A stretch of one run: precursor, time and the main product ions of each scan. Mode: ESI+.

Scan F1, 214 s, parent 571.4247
89.061/0.046
133.086/0.077
177.112/0.062
221.136/0.027
265.171/0.013
341.343/0.022
385.372/0.016
413.263/0.147
428.259/0.019
436.769/0.014
562.914/0.283
563.414/0.051
569.598/0.013
571.426/1.000

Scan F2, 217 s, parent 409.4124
149.023/1.000
150.027/0.434
167.034/0.116
168.038/0.063
279.161/0.064
280.162/0.100
392.287/0.749

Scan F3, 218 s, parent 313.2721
65.042/0.051
91.055/0.773
149.023/1.000
205.086/0.336
239.079/0.060
296.196/0.055

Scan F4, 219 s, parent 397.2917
88.114/0.026
109.103/0.019
155.031/0.084
173.043/0.101
256.975/0.021
285.169/0.110
323.226/0.135
336.953/0.016
337.089/0.034
337.224/0.020
337.242/0.111
339.156/0.016
351.320/0.033
397.286/1.000

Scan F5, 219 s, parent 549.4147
160.987/0.044
204.982/0.149
221.137/0.047
273.120/0.081
317.106/0.489
377.126/0.068
377.138/0.044
487.244/0.048
489.252/1.000
532.347/0.052
540.892/0.118
547.338/0.042
549.416/0.782

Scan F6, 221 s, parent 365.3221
88.118/0.015
180.068/0.022
195.119/0.011
199.009/0.015
222.119/0.016
261.022/0.009
281.193/0.014
323.202/0.015
347.300/0.015
347.318/0.015
365.320/1.000

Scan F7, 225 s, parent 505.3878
59.063/0.055
88.111/0.035
114.093/0.094
133.087/0.048
362.217/0.040
392.283/0.033
445.192/0.106
445.257/0.097
445.280/0.035
447.321/0.035
487.432/0.055
496.875/0.396
497.386/0.037
505.388/1.000

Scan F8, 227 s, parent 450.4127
59.064/1.000
60.064/0.151
60.083/0.134
89.064/0.040
149.025/0.108
151.094/0.071
341.063/0.054
347.313/0.280
391.288/0.179
415.324/0.065
433.216/0.044
433.366/0.055
448.905/0.079
450.418/0.077

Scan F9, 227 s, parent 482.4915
88.078/0.083
88.114/0.871
283.171/0.467
341.304/0.110
383.313/0.087
441.320/0.140
441.340/0.093
447.425/0.157
464.314/0.096
465.360/0.285
465.380/0.080
465.412/0.288
465.460/0.128
482.486/1.000

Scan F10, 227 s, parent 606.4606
59.052/0.055
115.117/0.038
149.026/0.029
173.152/0.110
173.158/0.031
184.070/0.081
184.075/0.032
216.129/0.053
231.188/0.036
393.260/0.118
414.268/0.097
597.961/0.146
597.973/0.088
606.466/1.000

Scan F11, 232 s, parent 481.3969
88.114/0.325
89.117/0.219
102.128/0.042
361.118/0.034
363.253/0.034
380.226/0.046
380.248/0.174
421.216/0.037
421.269/0.049
440.302/0.075
446.402/0.050
463.364/0.051
464.419/0.182
481.397/1.000

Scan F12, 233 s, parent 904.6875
769.289/0.050
809.321/0.044
887.370/1.000
904.691/0.137

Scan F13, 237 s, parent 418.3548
88.114/0.788
100.113/0.192
145.087/0.133
157.090/0.107
173.121/0.149
291.175/0.194
313.278/0.335
355.354/0.095
377.311/0.245
383.202/0.130
383.313/1.000
401.215/0.126
401.328/0.385
401.362/0.240

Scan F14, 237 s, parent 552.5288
88.113/0.320
100.110/0.034
102.131/0.054
184.071/0.075
317.108/0.025
385.276/0.027
483.881/0.031
517.351/0.040
517.384/0.024
517.456/0.058
534.345/0.032
535.351/0.073
535.458/0.056
552.528/1.000

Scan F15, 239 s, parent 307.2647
84.084/0.045
98.977/0.024
102.129/0.248
109.100/0.102
182.127/0.132
187.017/0.101
187.032/0.201
203.113/0.105
224.140/0.220
248.179/0.077
261.221/0.040
263.023/0.079
265.139/0.040
307.263/1.000

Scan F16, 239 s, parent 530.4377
132.136/0.096
208.145/0.163
292.201/0.487
368.400/0.241
429.361/0.104
457.254/0.161
494.424/0.084
495.301/0.093
495.380/0.140
495.417/0.541
512.421/1.000
512.460/0.114
513.321/0.228
513.349/0.285

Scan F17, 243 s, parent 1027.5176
143.118/0.111
143.154/1.000
885.362/0.064
907.345/0.125
967.352/0.487

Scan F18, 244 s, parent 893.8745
729.281/0.052
767.286/0.102
807.296/0.048
807.334/0.048
885.368/1.000
886.367/0.273

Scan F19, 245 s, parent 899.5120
890.364/0.068
891.351/0.562
891.381/1.000
892.362/0.398
892.402/0.114
892.452/0.051
899.525/0.190

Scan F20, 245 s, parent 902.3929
649.209/0.045
689.239/0.052
767.286/0.125
807.317/0.100
885.363/1.000
886.365/0.188
902.390/0.116

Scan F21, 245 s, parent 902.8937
767.285/0.060
768.290/0.064
808.319/0.048
885.363/0.559
886.365/1.000

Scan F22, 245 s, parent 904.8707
769.293/0.077
770.296/0.041
809.321/0.058
885.364/0.383
886.360/0.182
887.371/0.881
888.373/1.000
904.869/0.088

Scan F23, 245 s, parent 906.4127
885.356/0.047
886.369/0.083
887.370/0.100
888.373/0.082
889.375/1.000
906.404/0.141

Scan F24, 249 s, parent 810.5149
184.073/0.057
335.257/0.096
337.272/1.000
359.258/0.594
361.274/0.080
775.489/0.092
793.500/0.359

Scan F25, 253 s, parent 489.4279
99.095/0.010
204.981/0.035
273.121/0.014
317.106/0.070
335.117/0.013
360.210/0.014
377.117/0.012
429.386/0.011
431.394/0.010
448.230/0.026
454.363/0.017
472.321/0.028
472.348/0.022
489.427/1.000

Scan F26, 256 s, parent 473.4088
59.064/0.071
377.270/0.046
413.264/1.000
473.404/0.284

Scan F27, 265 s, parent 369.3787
57.075/0.038
88.114/0.032
268.135/0.031
270.169/0.047
282.193/0.045
282.214/0.039
310.181/0.074
324.327/0.781
351.365/0.068
352.332/0.090
369.381/1.000

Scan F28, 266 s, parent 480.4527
88.114/1.000
89.116/0.400
90.121/0.043
283.044/0.079
357.069/0.053
372.983/0.046
373.095/0.082
376.285/0.052
420.333/0.055
445.352/0.055
463.389/0.043
463.410/0.058
480.454/0.101

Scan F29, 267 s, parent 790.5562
184.073/0.219
337.272/0.040
338.278/0.040
339.281/0.027
605.550/0.012
649.518/0.025
702.456/0.012
754.535/0.025
756.548/0.188
772.543/0.262
773.525/0.030
790.552/1.000

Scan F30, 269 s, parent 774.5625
184.073/0.207
436.306/0.068
437.315/0.058
756.546/0.726
774.555/1.000

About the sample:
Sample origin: Mus musculus
Study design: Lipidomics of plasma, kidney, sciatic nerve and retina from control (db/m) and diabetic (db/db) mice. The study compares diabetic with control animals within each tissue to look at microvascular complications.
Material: kidney
Genotype: db/db
Health: diabetic
Enos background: +/+
Study: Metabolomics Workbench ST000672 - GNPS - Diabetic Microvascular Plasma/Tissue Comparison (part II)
